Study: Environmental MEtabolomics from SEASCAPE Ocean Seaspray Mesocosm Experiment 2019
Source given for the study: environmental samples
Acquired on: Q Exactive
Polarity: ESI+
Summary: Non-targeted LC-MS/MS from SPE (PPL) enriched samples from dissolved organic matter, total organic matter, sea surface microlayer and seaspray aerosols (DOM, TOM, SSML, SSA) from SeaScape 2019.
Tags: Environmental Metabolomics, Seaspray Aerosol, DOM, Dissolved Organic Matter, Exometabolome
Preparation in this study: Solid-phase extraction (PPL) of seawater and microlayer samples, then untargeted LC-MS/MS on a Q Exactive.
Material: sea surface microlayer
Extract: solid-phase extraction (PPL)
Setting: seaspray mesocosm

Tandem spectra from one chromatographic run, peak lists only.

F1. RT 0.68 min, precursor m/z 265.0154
122.071 (68)
144.048 (18)
190.989 (5)
200.972 (7)
218.983 (100)
241.999 (6)
261.030 (3)

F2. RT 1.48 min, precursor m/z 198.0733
51.989 (2)
59.987 (2)
94.052 (2)
124.076 (5)
129.898 (2)
150.875 (2)
152.071 (2)
153.860 (2)
166.086 (4)
198.074 (100)

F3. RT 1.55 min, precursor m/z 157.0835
53.939 (3)
74.028 (3)
97.027 (3)
113.022 (4)
115.964 (3)
123.965 (5)
126.954 (8)
129.069 (8)
133.950 (10)
142.078 (12)
144.965 (9)
151.960 (6)
157.084 (100)

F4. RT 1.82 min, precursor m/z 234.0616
88.021 (1)
90.947 (1)
108.957 (2)
116.052 (1)
125.960 (1)
135.945 (8)
141.970 (2)
153.956 (6)
158.960 (1)
159.982 (2)
161.961 (3)
175.975 (1)
206.028 (2)
234.061 (100)

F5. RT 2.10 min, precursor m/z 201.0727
62.072 (4)
66.946 (5)
145.064 (9)
173.058 (11)
173.095 (18)
177.068 (14)
201.071 (100)

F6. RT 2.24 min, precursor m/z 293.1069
155.165 (2)
166.083 (2)
222.070 (9)
247.107 (3)
248.092 (2)
249.087 (2)
252.081 (3)
253.108 (3)
261.082 (3)
262.088 (18)
263.096 (47)
275.105 (5)
275.140 (3)
293.107 (100)

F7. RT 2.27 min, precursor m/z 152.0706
81.069 (1)
86.045 (1)
92.049 (1)
110.060 (5)
113.920 (1)
124.021 (1)
124.075 (3)
134.060 (1)
141.042 (1)
152.070 (100)

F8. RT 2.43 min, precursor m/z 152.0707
52.925 (1)
99.017 (1)
110.060 (4)
124.022 (1)
124.076 (2)
134.060 (1)
152.071 (100)

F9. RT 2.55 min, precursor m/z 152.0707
77.088 (1)
110.060 (4)
124.076 (4)
134.059 (1)
152.070 (100)

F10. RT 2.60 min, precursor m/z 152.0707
110.060 (3)
124.021 (1)
124.075 (4)
134.060 (1)
152.071 (100)

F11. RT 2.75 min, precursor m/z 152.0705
92.049 (1)
110.060 (3)
124.020 (1)
124.075 (1)
152.069 (100)

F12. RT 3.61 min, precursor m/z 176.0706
130.029 (29)
133.028 (5)
133.064 (2)
148.039 (63)
148.075 (2)
176.072 (100)

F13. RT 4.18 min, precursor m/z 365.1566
122.071 (20)
126.036 (5)
130.026 (4)
233.068 (7)
247.020 (4)
260.128 (6)
265.112 (21)
273.111 (4)
277.094 (9)
319.122 (7)
321.121 (8)
347.123 (9)
347.167 (70)
365.158 (100)

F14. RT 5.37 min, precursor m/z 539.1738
72.978 (2)
89.059 (3)
107.941 (2)
124.999 (2)
189.191 (2)
190.126 (2)
194.044 (2)
201.251 (2)
294.166 (2)
314.254 (2)
393.206 (8)
419.225 (26)
531.053 (2)
539.174 (100)

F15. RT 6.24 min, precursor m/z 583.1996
89.059 (2)
125.000 (5)
125.870 (1)
133.086 (1)
169.025 (2)
298.225 (1)
300.210 (1)
417.163 (1)
437.235 (4)
463.251 (31)
464.249 (1)
503.240 (1)
578.620 (1)
583.201 (100)

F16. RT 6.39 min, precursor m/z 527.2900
526.291 (17)
527.294 (100)

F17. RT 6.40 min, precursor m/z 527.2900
526.292 (15)
527.294 (100)

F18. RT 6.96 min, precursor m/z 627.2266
81.931 (1)
112.027 (2)
120.069 (2)
194.126 (1)
274.123 (1)
277.001 (1)
328.156 (1)
395.289 (1)
481.261 (16)
507.276 (36)
508.281 (2)
612.025 (2)
612.123 (2)
627.225 (100)

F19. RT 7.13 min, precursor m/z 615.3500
614.344 (16)
615.346 (100)

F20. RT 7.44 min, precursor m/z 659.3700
53.000 (1)
100.864 (1)
142.072 (1)
510.409 (1)
659.372 (100)

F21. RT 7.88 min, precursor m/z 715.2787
203.064 (2)
232.870 (2)
279.729 (2)
286.866 (2)
339.148 (2)
358.875 (2)
431.659 (2)
459.273 (2)
510.560 (2)
548.222 (2)
595.329 (36)
596.335 (5)
715.277 (100)

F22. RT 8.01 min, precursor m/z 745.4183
745.419 (100)

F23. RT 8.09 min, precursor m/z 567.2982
375.198 (1)
463.250 (11)
479.208 (1)
507.272 (2)
567.301 (100)

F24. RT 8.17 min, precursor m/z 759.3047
53.989 (2)
56.997 (2)
131.010 (2)
145.894 (2)
171.065 (3)
293.929 (2)
303.704 (2)
306.102 (2)
313.387 (2)
358.720 (2)
375.773 (2)
639.354 (25)
640.353 (4)
759.301 (100)

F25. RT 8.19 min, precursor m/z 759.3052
50.975 (3)
85.877 (2)
186.124 (3)
197.000 (2)
230.932 (2)
266.777 (2)
308.022 (2)
400.470 (2)
593.086 (3)
639.354 (29)
640.356 (7)
664.489 (2)
701.394 (5)
759.303 (100)

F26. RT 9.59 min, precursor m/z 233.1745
143.085 (45)
145.100 (84)
159.080 (74)
159.116 (86)
172.086 (43)
173.095 (100)
173.132 (51)
177.090 (59)
187.111 (90)
191.106 (65)
205.086 (40)
205.100 (46)
215.105 (37)
218.107 (74)

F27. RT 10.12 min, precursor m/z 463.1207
54.036 (6)
65.063 (5)
70.991 (5)
76.014 (5)
88.105 (6)
187.074 (7)
227.932 (6)
282.755 (6)
282.959 (6)
366.739 (6)
379.064 (6)
432.098 (7)
463.116 (100)

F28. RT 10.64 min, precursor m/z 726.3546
77.113 (6)
89.060 (24)
133.085 (11)
149.024 (52)
161.095 (6)
193.050 (100)
198.102 (6)
199.898 (6)
237.074 (7)
251.053 (16)
266.049 (6)
292.696 (6)
295.081 (33)
370.690 (6)

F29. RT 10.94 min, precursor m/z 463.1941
71.040 (4)
79.049 (4)
141.833 (5)
208.790 (5)
243.240 (4)
373.337 (4)
382.686 (5)
445.276 (14)
456.995 (7)
463.195 (100)

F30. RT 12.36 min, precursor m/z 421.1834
113.899 (1)
148.167 (1)
149.024 (7)
189.053 (2)
193.048 (3)
207.063 (2)
302.111 (2)
305.064 (3)
305.100 (39)
343.150 (3)
357.428 (1)
359.074 (1)
385.161 (10)
421.186 (100)

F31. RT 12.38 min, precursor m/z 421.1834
80.887 (1)
139.073 (2)
149.023 (8)
189.054 (2)
193.050 (9)
207.064 (2)
217.084 (4)
222.859 (1)
295.864 (1)
305.064 (3)
305.099 (45)
338.304 (1)
385.161 (5)
421.187 (100)

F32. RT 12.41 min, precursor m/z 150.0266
66.042 (1)
94.036 (1)
99.039 (1)
121.028 (2)
122.032 (12)
150.027 (100)

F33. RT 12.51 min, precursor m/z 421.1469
149.023 (6)
207.064 (3)
255.156 (2)
305.061 (71)
305.098 (30)
421.142 (100)

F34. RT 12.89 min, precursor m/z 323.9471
50.055 (13)
60.051 (10)
67.912 (9)
87.882 (10)
145.838 (10)
145.849 (10)
164.909 (12)
214.058 (11)
222.102 (10)
296.118 (24)
309.127 (100)
316.881 (12)
319.674 (11)

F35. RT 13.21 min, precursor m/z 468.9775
169.013 (22)
174.067 (52)
175.075 (15)
186.016 (9)
187.023 (1)
209.042 (2)
271.729 (1)
300.972 (4)
324.060 (2)
326.952 (5)
327.046 (2)
341.063 (2)
342.070 (2)
468.977 (100)

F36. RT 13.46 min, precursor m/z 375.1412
58.027 (3)
65.944 (3)
78.879 (3)
129.948 (3)
144.141 (3)
188.137 (3)
201.199 (3)
203.105 (3)
246.888 (3)
275.050 (6)
356.663 (3)
375.141 (100)

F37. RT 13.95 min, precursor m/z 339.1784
59.083 (2)
99.109 (2)
118.082 (3)
142.952 (3)
149.023 (17)
151.199 (2)
167.034 (14)
198.060 (3)
246.814 (2)
253.107 (13)
314.257 (3)
339.178 (100)

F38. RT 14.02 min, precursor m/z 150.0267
66.042 (1)
94.036 (1)
99.039 (1)
121.028 (2)
122.032 (12)
150.027 (100)

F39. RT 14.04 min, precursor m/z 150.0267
66.042 (1)
94.037 (1)
121.028 (2)
122.032 (12)
150.027 (100)

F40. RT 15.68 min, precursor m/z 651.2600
309.091 (3)
336.120 (68)
337.124 (100)
338.126 (68)

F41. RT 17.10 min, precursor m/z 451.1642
83.048 (20)
117.009 (21)
165.031 (51)
175.016 (38)
231.076 (11)
275.066 (22)
280.166 (10)
307.327 (7)
313.119 (13)
321.027 (20)
331.130 (100)
377.089 (36)
395.099 (21)
430.894 (7)

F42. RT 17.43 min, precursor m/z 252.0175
66.062 (18)
103.960 (18)
118.868 (17)
130.933 (22)
215.021 (22)
229.001 (100)
247.012 (41)

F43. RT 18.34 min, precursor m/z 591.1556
97.026 (3)
139.073 (13)
155.068 (9)
192.044 (3)
197.115 (4)
213.110 (8)
313.199 (6)
329.195 (10)
371.240 (24)
407.215 (3)
427.265 (6)
429.282 (100)
499.153 (6)
591.154 (16)

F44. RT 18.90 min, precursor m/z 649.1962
57.955 (6)
139.073 (15)
155.067 (10)
213.108 (7)
255.155 (6)
271.151 (6)
371.236 (6)
387.233 (9)
429.281 (18)
445.272 (7)
465.258 (7)
485.305 (9)
487.323 (100)
649.190 (12)

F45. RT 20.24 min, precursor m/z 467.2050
62.981 (3)
198.964 (100)
216.972 (2)
224.943 (3)
242.954 (54)
311.089 (69)
337.068 (3)
355.079 (73)
467.203 (23)

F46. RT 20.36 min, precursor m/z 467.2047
62.981 (4)
198.965 (100)
242.954 (52)
311.090 (70)
337.070 (2)
355.080 (80)
467.204 (27)

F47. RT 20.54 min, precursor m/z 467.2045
57.075 (4)
71.070 (4)
72.930 (4)
109.100 (5)
198.965 (100)
242.954 (63)
303.800 (5)
309.067 (5)
311.090 (73)
311.263 (4)
332.367 (5)
355.080 (87)
400.199 (5)
467.200 (24)

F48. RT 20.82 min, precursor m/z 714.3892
83.049 (14)
181.026 (37)
189.031 (8)
227.047 (8)
241.063 (4)
245.093 (11)
257.057 (4)
283.109 (16)
313.120 (47)
369.182 (100)
383.198 (3)
501.144 (4)
557.206 (16)
613.268 (10)

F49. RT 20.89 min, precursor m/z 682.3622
147.117 (11)
185.020 (9)
239.047 (16)
241.782 (10)
337.023 (85)
338.028 (21)
393.086 (100)
394.089 (33)
469.119 (27)
470.120 (14)
525.179 (96)
526.182 (61)
581.241 (84)
582.243 (55)

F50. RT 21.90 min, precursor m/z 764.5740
71.085 (18)
85.100 (11)
116.948 (4)
119.945 (4)
204.955 (4)
241.807 (4)
318.781 (4)
327.078 (100)
453.218 (64)
467.234 (35)
579.355 (16)
593.373 (24)
719.511 (9)
755.451 (5)

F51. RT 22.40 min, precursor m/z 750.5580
71.085 (8)
85.100 (10)
116.029 (4)
126.096 (5)
129.049 (4)
171.829 (4)
185.775 (4)
250.297 (4)
293.708 (6)
327.078 (100)
411.063 (4)
446.274 (5)
453.218 (87)
579.361 (38)

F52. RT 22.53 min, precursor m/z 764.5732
71.085 (12)
85.100 (10)
124.983 (4)
183.833 (5)
283.185 (4)
327.077 (100)
453.218 (57)
467.236 (24)
475.359 (4)
579.356 (17)
593.376 (29)
598.286 (4)
719.516 (7)
760.348 (5)

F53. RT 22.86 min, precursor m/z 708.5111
383.140 (6)
439.203 (36)
495.265 (100)
551.328 (21)
607.390 (2)

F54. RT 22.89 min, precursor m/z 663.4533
327.078 (3)
383.141 (25)
439.203 (74)
495.266 (100)
551.329 (6)

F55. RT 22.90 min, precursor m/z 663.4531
307.109 (2)
327.078 (4)
383.141 (29)
439.203 (78)
495.266 (100)
551.328 (7)

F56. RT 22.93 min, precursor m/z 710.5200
227.201 (7)
228.204 (7)
317.194 (5)
384.146 (6)
385.148 (6)
439.202 (9)
440.206 (31)
441.211 (26)
495.264 (16)
496.268 (77)
497.271 (100)
520.256 (4)
552.324 (13)
553.334 (24)

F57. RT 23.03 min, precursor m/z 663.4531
307.110 (2)
327.078 (5)
383.140 (29)
439.203 (80)
495.265 (100)
551.327 (7)

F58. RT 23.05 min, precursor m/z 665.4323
367.105 (11)
383.140 (26)
423.171 (56)
439.203 (35)
440.207 (22)
441.181 (11)
441.209 (10)
479.235 (100)
495.262 (10)
496.267 (23)
497.248 (36)
535.297 (74)
591.360 (55)
647.422 (28)

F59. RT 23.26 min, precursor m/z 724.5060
363.173 (3)
383.142 (6)
437.187 (18)
439.203 (20)
451.204 (4)
455.196 (5)
493.249 (74)
495.265 (27)
511.261 (25)
549.312 (100)
551.327 (5)
567.324 (8)
605.374 (28)
661.434 (5)

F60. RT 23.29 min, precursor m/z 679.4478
327.077 (7)
381.125 (10)
383.140 (32)
395.141 (4)
437.187 (46)
439.203 (58)
451.202 (7)
455.198 (17)
493.250 (100)
494.254 (3)
495.265 (26)
511.260 (35)
549.312 (57)
605.375 (7)

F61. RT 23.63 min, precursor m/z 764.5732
85.100 (17)
156.812 (6)
194.036 (6)
278.061 (6)
299.337 (7)
327.078 (100)
363.078 (6)
422.401 (8)
438.158 (7)
453.216 (53)
459.808 (6)
467.229 (20)
593.370 (19)
680.265 (7)

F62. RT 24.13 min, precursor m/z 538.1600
91.057 (23)
149.044 (18)
167.055 (53)
169.051 (15)
239.096 (10)
283.050 (7)
299.061 (74)
300.062 (37)
301.059 (100)
344.974 (11)
345.977 (7)
346.974 (26)
361.026 (15)
417.037 (7)

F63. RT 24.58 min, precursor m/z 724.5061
83.053 (5)
139.848 (5)
235.896 (6)
327.928 (5)
343.134 (6)
363.653 (7)
479.231 (23)
535.304 (21)
591.356 (32)
612.031 (6)
647.422 (100)
701.871 (5)

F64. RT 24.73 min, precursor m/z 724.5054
65.003 (3)
70.915 (3)
91.911 (4)
98.073 (3)
221.862 (3)
343.129 (8)
344.134 (14)
360.751 (3)
391.856 (3)
399.135 (8)
455.198 (35)
511.260 (100)
567.321 (18)
706.458 (4)

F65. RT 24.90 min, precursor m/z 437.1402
191.036 (19)
193.016 (23)
218.060 (44)
219.068 (92)
231.068 (35)
232.076 (100)
233.083 (52)
246.091 (32)
273.115 (18)
274.122 (22)
311.025 (24)
409.119 (18)
414.124 (19)
432.134 (32)

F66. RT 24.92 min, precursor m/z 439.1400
195.011 (20)
207.047 (17)
220.055 (46)
221.063 (95)
232.075 (16)
233.063 (35)
234.071 (100)
235.079 (33)
248.086 (24)
276.118 (20)
313.020 (27)
411.115 (22)
416.120 (19)
434.130 (34)

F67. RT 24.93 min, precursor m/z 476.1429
229.031 (18)
243.048 (5)
271.078 (14)
285.094 (100)
294.970 (9)
298.931 (21)
302.962 (16)
312.948 (8)
326.962 (33)
337.055 (22)
351.034 (8)
369.046 (9)
387.056 (11)
430.111 (20)
